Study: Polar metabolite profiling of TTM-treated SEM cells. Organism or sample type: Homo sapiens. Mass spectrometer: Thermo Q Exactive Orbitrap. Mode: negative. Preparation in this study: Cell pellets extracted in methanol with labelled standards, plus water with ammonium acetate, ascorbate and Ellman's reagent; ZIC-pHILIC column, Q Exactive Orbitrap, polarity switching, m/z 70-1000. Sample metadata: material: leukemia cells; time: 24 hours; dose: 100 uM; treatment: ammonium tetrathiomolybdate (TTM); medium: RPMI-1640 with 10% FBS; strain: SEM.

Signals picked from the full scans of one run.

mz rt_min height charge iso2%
94.981 0.15 6.8e6 - -
94.980 0.57 8.2e6 - -
94.980 0.91 8.4e6 - -
94.980 1.13 8.5e6 - -
94.980 1.30 8.7e6 - -
194.905 1.30 7.2e6 - -
885.552 1.37 5.4e6 1 -
654.303 1.39 6.7e6 1 -
283.263 1.51 6.4e6 1 5
846.590 1.51 3.7e6 1 -
255.232 1.53 8.7e6 1 -
364.985 1.53 5.5e6 1 16
374.245 1.53 3.7e6 1 -
422.995 1.55 5.0e8 1 8
379.006 1.55 4.2e8 1 8
226.017 1.55 1.3e8 1 5
847.003 1.55 4.7e7 1 25
333.013 1.55 4.1e7 1 16
306.985 1.55 2.9e7 1 9
242.012 1.55 2.7e7 1 4
350.974 1.55 2.6e7 1 9
454.967 1.55 8.5e6 1 11
349.008 1.55 5.8e6 1 11
485.991 1.55 4.6e6 1 11
820.573 1.55 4.3e6 - -
152.988 1.55 3.9e6 - -
153.996 1.56 8.6e7 1 4
332.005 1.56 6.7e6 - -
347.034 1.56 6.1e6 1 5
265.028 1.56 4.6e6 1 6
408.980 1.56 3.6e6 1 31
293.175 1.62 4.4e6 1 -
94.980 1.85 9.1e6 - -
547.961 1.87 1.3e7 - -
549.958 1.87 5.5e6 - -
178.992 2.14 2.1e7 - -
197.009 2.18 4.2e6 1 -
155.985 2.30 1.2e7 1 36
161.035 2.30 4.4e6 1 -
199.975 2.30 3.7e6 1 35
646.986 2.36 1.0e7 1 14
178.992 2.39 7.0e7 - -
169.991 2.39 1.1e7 - -
170.001 2.55 8.5e6 1 32
148.994 2.57 4.3e7 - -
178.992 2.63 8.1e7 1 4
148.994 2.65 4.6e7 1 -
193.007 2.65 2.5e7 - -
222.981 2.65 2.4e7 - -
446.970 2.65 1.9e7 - -
150.001 2.65 6.8e6 - -
120.999 2.68 9.4e6 1 -
94.980 2.68 9.3e6 - -
122.007 2.70 4.0e6 - -
169.991 2.76 1.4e7 - -
164.989 2.76 1.0e7 1 5
227.019 2.76 5.7e6 1 -
447.974 2.76 3.9e6 - -
121.029 2.80 4.0e6 1 -
154.014 2.88 6.7e6 1 -
184.961 2.97 1.1e7 - -
460.903 2.99 1.3e7 1 6
257.030 3.01 6.6e6 1 -
458.908 3.07 8.0e7 1 -
164.989 3.07 8.6e6 - -
120.999 3.07 7.9e6 - -
127.003 3.07 4.0e6 - -
122.991 3.09 5.2e6 - -
410.959 3.09 4.0e6 1 -
365.974 3.13 4.0e6 1 10
135.056 3.15 6.3e6 1 -
178.992 3.17 7.5e7 - -
135.056 3.20 6.3e6 1 -
124.994 3.22 7.0e6 - -
170.958 3.22 4.3e6 - -
153.067 3.24 4.4e6 1 -
426.913 3.26 3.8e6 - -
427.939 3.28 1.5e8 - -
340.952 3.28 4.8e6 - -
120.999 3.30 5.8e6 - -
121.040 3.30 4.2e6 - -
123.056 3.34 3.7e6 - -
170.958 3.36 6.5e6 - -
94.980 3.38 9.5e6 - -
114.968 3.38 4.8e6 - -
854.885 3.40 8.8e6 1 37
426.936 3.41 9.3e8 - -
428.931 3.41 1.1e8 1 5
292.964 3.41 4.2e7 1 -
338.957 3.41 3.8e7 1 -
122.991 3.41 3.8e7 - -
382.947 3.41 1.4e7 - -
289.953 3.41 7.9e6 - -
184.961 3.43 1.8e8 1 9
154.963 3.43 7.6e7 1 3
228.950 3.43 4.6e7 1 8
126.968 3.43 3.0e7 - -
291.956 3.43 6.5e6 - -
107.991 3.45 1.4e7 - -
229.958 3.45 1.0e7 1 10
